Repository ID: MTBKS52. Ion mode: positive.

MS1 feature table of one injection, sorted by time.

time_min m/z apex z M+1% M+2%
4.39 547.212 4.7e1 - - -
4.39 141.959 2.9e1 - - -
4.39 202.090 2.7e1 - - -
4.40 813.121 2.5e1 - - -
4.40 518.228 2.2e1 - - -
4.40 406.049 1.7e1 - - -
4.41 771.210 5.9e1 - - -
4.41 345.158 3.2e1 - - -
4.41 624.545 2.3e1 - - -
4.42 809.187 5.8e1 - - -
4.42 819.196 5.8e1 - - -
4.42 841.141 3.7e1 - - -
4.42 1273.320 3.4e1 - - -
4.42 657.176 2.3e1 - - -
4.42 577.153 2.2e1 - - -
4.42 785.197 2.0e1 - - -
4.42 373.255 1.2e1 - - -
4.43 1465.310 3.5e1 - - -
4.43 841.128 2.8e1 - - -
4.43 843.114 1.4e1 - - -
4.45 155.034 1.1e1 - - -
4.46 591.208 1.5e1 - - -
4.46 804.084 1.4e1 3 143 -
4.49 579.169 4.1e1 - - -
4.49 128.949 3.6e1 - - -
4.49 112.960 1.8e1 - - -
4.50 736.748 2.7e1 3 119 -
4.50 355.176 2.3e1 - - -
4.51 771.214 5.8e1 - - -
4.51 536.231 2.8e1 - - -
4.52 593.143 2.1e1 - - -
4.52 111.017 3.1e1 - - -
4.52 577.148 2.1e1 - - -
4.52 617.147 1.1e1 - - -
4.53 593.154 3.0e1 - - -
4.53 339.067 1.4e1 - - -
4.56 564.357 2.3e1 - - -
4.57 145.932 1.3e1 - - -
4.58 579.178 2.8e1 - - -
4.59 565.150 1.6e1 - - -
4.60 461.768 3.0e1 - - -
4.61 110.018 1.1e1 - - -
4.62 141.959 2.9e1 - - -
4.62 115.965 1.3e1 - - -
4.63 169.979 1.3e1 - - -
4.63 370.243 5.8e1 - - -
4.64 565.161 1.7e1 - - -
4.65 594.157 2.4e1 - - -
4.66 137.061 3.5e1 - - -
4.66 559.158 3.0e1 - - -
4.66 578.165 1.8e1 - - -
4.67 610.170 1.8e1 - - -
4.68 609.181 3.7e1 - - -
4.72 577.163 4.6e1 - - -
4.74 831.232 3.0e1 - - -
4.74 110.017 1.1e1 - - -
4.74 625.176 2.5e1 - - -
4.74 699.067 1.2e1 - - -
4.75 655.186 4.7e1 - - -
4.75 111.020 3.9e1 - - -
4.77 479.119 5.1e1 - - -
4.77 186.959 2.8e1 - - -
4.78 115.964 1.4e1 - - -
4.78 169.977 1.3e1 - - -
4.82 596.161 2.2e1 - - -
4.83 463.123 1.9e1 - - -
4.84 141.961 3.9e1 - - -
4.85 758.021 2.0e1 3 168 -
4.85 165.057 1.7e1 - - -
4.85 147.044 4.8e1 - - -
4.85 833.216 3.1e1 - - -
4.85 803.472 2.5e1 - - -
4.85 1654.339 1.3e1 - - -
4.86 1594.375 4.3e1 - - -
4.86 1625.351 4.1e1 - - -
4.86 854.126 3.6e1 - - -
4.86 679.093 2.5e1 - - -
4.87 813.165 2.6e1 - - -
4.88 1541.413 4.8e1 1 96 -
4.88 1596.358 3.7e1 - - -
4.88 797.663 3.5e1 - - -
4.88 787.203 1.6e1 - - -
4.88 782.661 1.3e1 1 67 -
4.89 1594.355 5.1e1 - - -
4.89 648.079 3.8e1 - - -
4.89 827.136 3.3e1 - - -
4.89 413.063 2.8e1 - - -
4.89 824.620 1.9e1 - - -
4.89 414.066 1.8e1 - - -
4.89 1598.351 1.2e1 - - -
4.90 177.058 3.0e1 - - -
4.90 651.095 1.5e1 - - -
4.91 509.126 6.1e1 - - -
4.91 677.169 5.6e1 - - -
4.91 625.179 2.6e1 - - -
4.93 115.966 1.5e1 - - -
4.94 449.178 3.0e1 - - -
4.95 207.066 3.8e1 - - -
4.95 225.072 1.8e1 - - -
4.96 581.148 2.6e1 - - -
